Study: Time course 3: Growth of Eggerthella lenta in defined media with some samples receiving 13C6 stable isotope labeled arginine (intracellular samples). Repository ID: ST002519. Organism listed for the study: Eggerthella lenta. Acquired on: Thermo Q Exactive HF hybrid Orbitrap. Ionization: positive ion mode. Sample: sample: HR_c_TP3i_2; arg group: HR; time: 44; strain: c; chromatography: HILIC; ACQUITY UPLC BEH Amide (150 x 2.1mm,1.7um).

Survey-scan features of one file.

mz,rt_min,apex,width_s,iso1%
134.0191,8.03,1.1e5,3,-
93.0739,8.03,9.9e4,10,-
211.9626,8.03,7.4e4,4,-
214.0412,8.03,6.2e4,19,-
74.1082,8.03,4.4e4,19,-
60.0446,8.04,3.4e5,10,-
74.0602,8.04,1.1e5,9,-
217.1295,8.04,5.5e4,3,-
169.0895,8.04,5.0e4,7,-
215.0775,8.04,4.9e4,9,-
77.0389,8.05,6.2e5,3,-
214.1398,8.05,5.2e4,6,-
75.0999,8.06,5.5e5,6,-
196.1616,8.06,2.2e5,24,-
88.0758,8.06,2.0e5,21,-
198.1769,8.06,2.0e5,15,-
92.0370,8.06,1.9e5,3,-
73.0762,8.06,1.8e5,38,-
125.1075,8.06,1.1e5,106,-
113.9639,8.06,8.2e4,11,-
121.9663,8.06,4.9e4,8,-
147.0767,8.06,4.7e4,3,-
234.1154,8.07,5.5e4,84,-
118.0884,8.07,4.1e4,14,-
494.8127,8.08,1.1e5,6,-
214.1466,8.09,3.5e5,15,11
105.0449,8.09,1.6e5,12,-
214.1193,8.09,1.1e5,6,-
197.1679,8.09,9.4e4,13,-
214.0566,8.09,8.9e4,18,-
158.0197,8.09,4.5e4,7,-
183.9890,8.09,3.9e4,6,-
214.0639,8.10,1.3e5,12,-
196.2198,8.10,6.6e4,25,-
199.9755,8.10,4.4e4,17,-
198.1960,8.11,5.2e4,8,-
115.0867,8.12,6.0e5,3,-
102.1279,8.12,2.1e5,8,-
241.1003,8.12,1.0e5,9,-
180.9897,8.12,4.9e4,22,-
169.1011,8.12,4.5e4,6,-
606.3709,8.12,4.4e4,13,51
218.2121,8.12,4.0e4,25,-
74.0983,8.13,2.1e5,10,-
196.1796,8.13,1.5e5,12,-
74.0602,8.13,1.0e5,5,-
196.1510,8.14,5.4e4,15,-
129.1024,8.16,2.3e5,9,-
196.1837,8.16,6.6e4,20,-
129.0660,8.17,3.3e5,3,-
189.1236,8.17,1.3e5,2,-
315.0253,8.19,1.5e5,7,-
163.0538,8.19,1.2e5,6,-
202.1064,8.19,7.3e4,3,-
214.9775,8.19,6.4e4,9,-
168.1001,8.19,5.4e4,2,-
180.1247,8.20,4.3e5,3,-
84.0445,8.20,3.1e5,3,-
434.0839,8.20,3.0e5,4,15
196.1658,8.20,2.9e5,4,-
293.0435,8.20,2.3e5,5,-
175.1079,8.20,2.1e5,2,-
121.0627,8.20,1.9e5,3,-
112.0870,8.20,1.8e5,4,-
249.0171,8.20,1.7e5,5,-
411.0939,8.20,1.5e5,3,-
198.1814,8.20,1.3e5,4,-
213.2128,8.20,1.2e5,13,-
456.0661,8.20,1.2e5,5,-
146.0273,8.20,1.1e5,5,-
433.0757,8.20,9.4e4,4,-
217.1189,8.20,9.1e4,2,-
333.1484,8.20,7.4e4,3,-
216.1341,8.20,7.2e4,4,-
313.1440,8.20,7.2e4,24,-
304.0362,8.20,7.2e4,2,-
119.6962,8.20,6.0e4,3,-
198.1742,8.20,5.8e4,6,-
304.9577,8.20,5.6e4,8,-
133.0319,8.20,5.2e4,17,-
438.0799,8.20,4.6e4,3,-
282.9757,8.20,4.3e4,5,-
412.1018,8.21,3.7e5,3,13
70.0653,8.21,3.4e5,9,-
60.0446,8.21,3.2e5,4,-
122.0813,8.21,2.3e5,9,-
114.0664,8.21,1.6e5,128,-
204.9909,8.21,1.3e5,6,-
106.0864,8.21,1.1e5,53,-
607.0613,8.21,9.3e4,4,-
120.4362,8.21,6.3e4,3,-
416.0978,8.21,5.9e4,3,-
95.0605,8.21,5.8e4,6,-
159.0267,8.21,4.8e4,16,-
200.1641,8.21,4.1e4,16,-
391.0206,8.21,4.1e4,5,-
164.0297,8.22,5.2e5,9,4
203.1141,8.22,3.8e5,3,-
175.1192,8.22,2.8e5,6,-
208.1311,8.22,1.5e5,4,-
